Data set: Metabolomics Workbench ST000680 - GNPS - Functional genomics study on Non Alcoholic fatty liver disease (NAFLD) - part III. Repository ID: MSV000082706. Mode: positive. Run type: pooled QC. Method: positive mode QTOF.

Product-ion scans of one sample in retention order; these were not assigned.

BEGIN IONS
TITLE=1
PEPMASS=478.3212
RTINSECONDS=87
216.0629 2
245.2185 2
263.2399 5
306.2792 8
337.2730 100
417.2370 5
460.2796 42
END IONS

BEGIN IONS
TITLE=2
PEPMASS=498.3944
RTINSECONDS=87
86.0967 2
124.9981 4
184.0723 100
185.0753 45
186.0781 33
463.3763 3
480.3370 15
481.3744 11
496.7490 2
END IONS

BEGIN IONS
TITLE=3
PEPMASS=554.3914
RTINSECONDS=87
184.0728 31
478.3237 4
496.3390 100
519.4047 2
554.3903 17
END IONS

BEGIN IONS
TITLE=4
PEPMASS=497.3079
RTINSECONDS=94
86.0977 5
104.1082 26
105.1115 9
125.0004 8
166.0628 3
184.0735 100
185.0767 43
258.1106 4
313.2748 3
314.2778 10
420.2586 5
479.3331 75
495.7600 7
END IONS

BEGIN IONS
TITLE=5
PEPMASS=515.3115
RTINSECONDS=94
86.0968 1
104.1081 7
162.9477 2
184.0712 1
192.9621 1
240.0979 2
313.2742 3
316.9449 1
329.2041 1
346.0029 1
359.1875 1
419.1893 3
419.2581 2
431.1872 4
475.1968 1
475.2145 2
476.7761 1
478.2586 3
478.3282 12
485.7746 4
493.2044 1
496.3310 1
513.6661 1
513.6833 1
515.3117 100
END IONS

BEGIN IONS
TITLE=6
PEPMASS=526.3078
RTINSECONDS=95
86.0959 2
104.1083 15
162.9419 2
184.0724 2
185.0772 2
186.0751 2
385.2751 22
425.1628 7
427.3399 2
459.2475 14
459.2701 3
468.3510 13
475.2257 3
477.3156 2
483.2547 14
491.3536 7
491.3924 7
508.3663 2
509.3580 3
509.4042 8
518.3295 65
526.3049 100
END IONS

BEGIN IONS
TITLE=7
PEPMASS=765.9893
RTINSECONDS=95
459.2492 22
518.3204 100
765.9901 25
END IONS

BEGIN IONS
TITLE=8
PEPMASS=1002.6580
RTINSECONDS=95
104.1075 1
184.0708 1
478.3281 1
496.3380 7
510.3536 1
518.3193 5
534.2955 4
754.9870 1
991.6618 28
992.6603 2
992.6913 1
1002.6545 100
END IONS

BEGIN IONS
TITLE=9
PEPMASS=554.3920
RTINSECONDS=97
104.1082 2
184.0733 11
478.3275 8
496.3387 100
554.3923 15
END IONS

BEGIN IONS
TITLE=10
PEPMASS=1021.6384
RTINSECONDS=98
104.1091 4
459.2422 7
475.2082 5
475.2361 6
496.3389 4
497.3450 5
498.3269 3
499.3428 2
510.3614 3
518.3175 52
519.3260 8
524.3525 3
534.2959 100
535.3051 4
1013.6431 57
1013.7080 3
1014.6763 4
1015.6713 4
END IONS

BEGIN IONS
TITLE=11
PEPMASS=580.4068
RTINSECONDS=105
184.0732 10
504.3458 6
522.3565 100
580.4091 17
END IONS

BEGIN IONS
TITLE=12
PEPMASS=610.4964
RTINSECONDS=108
184.0731 7
185.1224 3
269.2201 3
279.2332 12
373.3486 3
389.3330 9
391.3534 5
401.3464 3
403.3593 8
419.3391 4
435.3515 11
447.2491 9
461.3600 4
463.3437 8
475.3679 4
481.3622 2
505.3521 3
510.3701 3
522.3481 11
523.3581 61
539.4471 7
548.2980 5
550.3460 4
551.2543 3
557.4588 57
575.4695 100
593.4753 76
610.4982 41
END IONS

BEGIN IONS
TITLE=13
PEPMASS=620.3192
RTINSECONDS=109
104.1078 3
162.9482 1
184.0739 3
236.9827 1
296.0615 1
321.2083 2
445.1994 2
457.2029 2
501.2291 3
504.2764 5
560.3038 9
620.3226 100
END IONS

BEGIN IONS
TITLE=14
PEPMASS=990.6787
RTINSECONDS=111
485.2595 8
510.3539 4
511.3622 4
522.3362 3
522.3638 4
544.3336 100
990.6769 45
END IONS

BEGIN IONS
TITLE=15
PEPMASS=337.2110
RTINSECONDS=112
59.0631 100
59.0901 2
81.0708 2
89.0610 11
90.0619 3
133.0941 3
134.0868 6
151.0970 38
152.0972 17
170.9936 3
279.0898 4
301.2898 3
319.1956 42
319.2930 3
319.3221 4
320.2683 6
320.2896 29
337.2160 77
END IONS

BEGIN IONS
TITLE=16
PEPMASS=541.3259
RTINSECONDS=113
104.1117 6
147.1164 4
163.1097 9
184.0742 11
189.1626 10
219.1742 27
259.1982 4
263.2366 6
281.2473 22
299.2555 14
301.1508 9
317.2693 4
469.3922 12
481.3340 9
482.3548 21
483.3631 95
483.3894 13
487.4239 6
488.4120 5
488.4357 8
505.4240 44
505.4471 5
506.4313 30
523.3689 4
523.4343 72
524.3082 12
524.4578 7
541.3309 100
END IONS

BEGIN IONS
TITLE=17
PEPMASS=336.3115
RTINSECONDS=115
57.0714 3
89.0591 25
133.0857 11
151.0958 100
169.1568 9
301.1616 3
319.2822 93
336.3134 64
END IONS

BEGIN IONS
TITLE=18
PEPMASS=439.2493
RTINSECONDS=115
133.0656 3
135.0812 5
159.1152 3
199.1103 3
207.0993 3
263.1250 5
267.2902 2
319.1910 100
320.1971 6
337.1984 3
379.2174 26
439.2473 58
END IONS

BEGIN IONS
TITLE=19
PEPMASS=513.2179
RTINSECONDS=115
184.0710 10
185.0752 4
186.0784 4
393.1893 3
432.3869 3
457.1472 100
478.3948 5
495.3582 8
496.4041 6
513.2145 38
END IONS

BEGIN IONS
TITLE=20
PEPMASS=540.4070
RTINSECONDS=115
104.1062 4
184.0722 3
436.1791 2
469.4050 3
482.3602 100
482.4023 3
487.4134 10
504.4109 4
505.4268 21
522.4389 3
523.4318 8
END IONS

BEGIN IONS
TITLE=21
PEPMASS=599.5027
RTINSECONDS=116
59.0639 4
318.1726 2
319.1934 100
510.3606 3
512.3674 2
END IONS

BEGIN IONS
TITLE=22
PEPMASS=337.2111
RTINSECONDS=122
59.0628 100
151.0939 2
189.1620 2
279.0932 6
319.1964 11
319.2510 7
337.2158 65
END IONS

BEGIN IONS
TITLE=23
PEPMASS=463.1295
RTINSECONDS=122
59.0625 8
73.0437 4
102.1298 3
147.0718 4
149.0457 16
167.0518 2
191.0028 4
207.0311 35
223.0607 58
265.0189 14
266.9965 13
281.0496 100
297.0832 45
341.0113 4
341.0250 5
355.0702 42
359.1808 6
371.0986 37
402.2037 5
428.3048 7
445.1053 10
445.1248 4
445.3824 16
446.1163 4
463.1292 28
END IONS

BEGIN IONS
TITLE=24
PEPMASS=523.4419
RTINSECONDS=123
59.0645 11
104.1072 21
105.1081 5
124.9988 8
184.0725 100
185.0760 32
359.1909 6
393.0919 8
441.1880 6
450.1541 5
463.2954 11
467.1871 10
469.3977 13
487.4039 14
488.1216 5
505.3523 60
505.3977 6
505.4243 53
506.4219 7
521.7019 5
END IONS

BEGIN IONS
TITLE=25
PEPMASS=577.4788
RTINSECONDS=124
88.1133 46
89.1160 9
119.0860 31
120.0881 9
133.0652 6
147.1159 3
263.1273 8
264.1322 9
307.1186 3
308.1203 5
398.2016 13
411.1876 3
412.1811 6
434.1604 3
531.2767 13
532.2768 100
559.4473 4
559.4727 4
559.4927 3
575.4716 3
577.4819 75
END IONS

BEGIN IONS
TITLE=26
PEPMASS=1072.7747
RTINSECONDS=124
104.1076 3
473.2583 4
532.3343 100
542.3326 6
1072.7755 56
END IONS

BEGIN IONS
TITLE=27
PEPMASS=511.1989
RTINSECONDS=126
104.1066 7
105.1086 1
124.9980 2
184.0738 30
185.0762 8
328.2900 3
455.1349 59
492.3372 1
493.3513 15
511.1974 100
END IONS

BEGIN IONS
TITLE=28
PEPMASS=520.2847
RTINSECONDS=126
171.1143 2
184.0706 5
283.1009 3
313.1171 15
447.1935 33
503.2530 100
520.2845 23
END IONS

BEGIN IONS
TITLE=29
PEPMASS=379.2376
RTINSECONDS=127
105.0324 4
157.0311 3
177.0666 2
203.0770 3
204.0813 11
214.9604 2
232.0750 83
250.0869 100
319.1955 15
362.2143 17
379.2384 26
END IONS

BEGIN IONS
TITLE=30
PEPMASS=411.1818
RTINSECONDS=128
59.0626 2
133.0639 48
213.0840 8
243.0990 21
277.1045 6
296.1840 9
296.1942 3
304.6888 6
376.2950 3
411.1812 100
END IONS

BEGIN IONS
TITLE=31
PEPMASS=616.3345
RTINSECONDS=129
86.0740 12
86.0965 1
177.1142 1
337.2289 7
557.1616 6
599.4232 2
616.3369 100
END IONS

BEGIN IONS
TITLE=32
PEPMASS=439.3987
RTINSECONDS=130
89.0607 17
90.0646 5
133.0852 28
134.0889 11
151.0955 4
177.1104 9
178.1156 4
195.1230 3
196.1255 3
239.1486 100
240.1512 76
319.1953 4
422.3537 96
END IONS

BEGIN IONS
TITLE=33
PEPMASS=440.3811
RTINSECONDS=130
88.1085 1
89.0577 5
89.0698 2
90.0621 1
91.0625 1
119.0884 1
133.0858 4
134.0940 3
135.0905 3
135.1036 1
149.1330 1
152.0984 2
165.0880 1
177.1048 4
239.1426 5
239.1562 12
240.1507 26
241.1559 31
261.2633 2
295.2349 2
339.2339 2
359.3427 2
405.3224 9
405.3473 2
423.3217 5
423.3502 22
423.3693 14
440.3836 100
END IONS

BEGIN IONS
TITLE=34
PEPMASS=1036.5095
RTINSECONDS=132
119.0865 4
397.1998 6
411.1830 3
506.3597 3
531.2709 100
548.2977 42
1036.4967 55
END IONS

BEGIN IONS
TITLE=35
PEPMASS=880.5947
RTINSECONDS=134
119.0839 4
151.0963 4
350.3351 8
397.2026 9
411.1824 3
487.2867 4
524.3693 3
531.2735 100
546.3372 18
546.3635 13
548.2978 47
554.2560 9
623.3163 3
623.3606 4
624.2804 4
624.3290 3
624.3514 7
624.4479 4
818.5477 8
819.5414 5
819.5706 6
820.4282 4
820.4638 5
820.5543 41
820.5845 22
862.5668 7
863.5972 7
880.5888 50
END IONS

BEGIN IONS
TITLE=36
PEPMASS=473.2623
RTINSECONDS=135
59.0630 13
295.1950 19
313.1990 1
353.1551 8
353.2180 1
353.2400 5
355.2091 2
355.2302 2
377.1931 4
406.3357 1
413.1658 4
413.2632 11
438.3483 2
455.3552 2
473.2634 100
END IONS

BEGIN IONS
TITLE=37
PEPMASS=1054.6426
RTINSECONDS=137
506.3593 3
524.3678 100
546.3505 6
1054.6398 35
END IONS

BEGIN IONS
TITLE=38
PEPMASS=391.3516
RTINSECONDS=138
57.0728 2
59.0621 6
71.0890 4
113.1311 2
121.0279 4
149.0233 100
167.0333 11
261.1538 2
279.1548 8
279.1682 3
391.3514 41
END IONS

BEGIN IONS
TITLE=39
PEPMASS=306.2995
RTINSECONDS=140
57.0722 2
85.1040 4
89.0609 37
99.1194 2
107.0691 100
113.0555 3
219.1781 10
289.2329 2
289.2720 74
306.3018 43
END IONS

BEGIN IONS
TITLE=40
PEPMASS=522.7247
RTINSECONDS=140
86.0987 5
104.1091 9
104.1195 3
125.0002 5
184.0727 100
468.3796 6
468.4071 16
504.3462 18
504.4121 26
504.4402 3
506.3758 3
END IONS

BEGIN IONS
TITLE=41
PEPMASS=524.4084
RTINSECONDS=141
60.0831 2
86.0978 7
104.1074 30
124.9996 11
166.0623 5
184.0726 97
258.1097 7
341.3048 16
447.2854 7
506.3599 100
522.7036 10
END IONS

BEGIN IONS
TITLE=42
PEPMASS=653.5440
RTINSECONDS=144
59.0651 9
184.0677 1
184.0802 1
185.0711 2
259.1627 3
301.1392 1
487.2947 2
524.3621 11
524.3793 5
525.3530 4
525.3751 5
525.3911 1
546.3557 6
580.2255 1
617.4145 1
636.2853 4
636.3044 8
636.3255 1
653.5430 100
END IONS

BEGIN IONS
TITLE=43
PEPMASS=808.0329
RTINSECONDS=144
487.2798 22
546.3506 100
808.0291 27
END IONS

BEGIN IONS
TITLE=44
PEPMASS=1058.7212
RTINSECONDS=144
184.0735 1
506.3555 1
524.3721 6
538.3927 1
546.3508 5
797.0284 1
797.0601 1
966.6144 1
980.6194 1
1047.7328 23
1048.7308 1
1048.7600 1
1058.7167 100
END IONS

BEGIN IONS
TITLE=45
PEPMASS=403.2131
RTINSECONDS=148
59.0623 1
133.1048 2
302.2080 2
321.2108 57
322.2951 2
325.2601 1
343.1978 15
354.2693 1
362.2343 5
367.3155 2
385.3524 6
386.2801 3
386.3394 2
403.2149 100
END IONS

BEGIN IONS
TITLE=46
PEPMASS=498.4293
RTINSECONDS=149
89.0627 4
90.0624 1
125.0899 1
133.0877 4
134.0911 2
135.0902 1
177.1119 4
179.1157 1
197.1226 1
221.1352 1
283.1754 13
284.1784 20
285.1821 17
344.9431 3
372.9733 2
438.2916 2
439.0473 1
445.3513 1
445.3838 3
449.3664 1
462.3967 2
463.3674 3
463.4249 3
480.3912 2
481.2505 2
481.3506 2
481.3993 19
498.4238 100
END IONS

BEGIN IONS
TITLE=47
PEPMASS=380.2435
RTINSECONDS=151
60.0846 2
102.1285 54
149.0246 3
156.9760 2
170.9923 4
233.0781 3
251.0462 2
317.2925 2
321.2139 100
322.2172 7
339.1839 21
363.2549 2
363.2966 9
END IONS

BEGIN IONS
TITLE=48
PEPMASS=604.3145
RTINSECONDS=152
184.0756 1
321.2128 12
322.2151 11
322.2398 1
487.2780 1
546.3506 3
546.3661 1
587.4426 1
604.3140 100
END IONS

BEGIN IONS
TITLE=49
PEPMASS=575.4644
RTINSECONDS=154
83.0867 1
149.0223 18
150.0234 1
150.0389 3
205.0840 8
206.0905 6
239.1706 1
255.2158 3
277.2151 2
279.1617 25
279.2320 3
280.1577 14
291.2310 3
297.1882 1
389.3360 10
399.3177 6
425.3439 4
443.3551 4
461.3550 11
463.3413 4
515.3290 6
516.3260 6
521.4492 3
539.4238 9
557.4574 36
557.5005 8
575.4668 100
END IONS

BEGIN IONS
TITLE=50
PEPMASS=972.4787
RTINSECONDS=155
525.1808 2
581.2408 16
637.3041 100
638.3033 5
654.3306 30
972.4780 24
END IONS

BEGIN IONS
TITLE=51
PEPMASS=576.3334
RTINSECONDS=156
117.0703 2
119.0840 19
133.0642 7
184.0723 2
235.1465 2
263.1168 6
263.1328 6
279.2294 4
280.1576 3
307.1313 3
397.1960 15
404.3656 2
411.1740 11
531.2715 98
540.4468 4
558.4644 25
559.4515 4
576.3283 100
END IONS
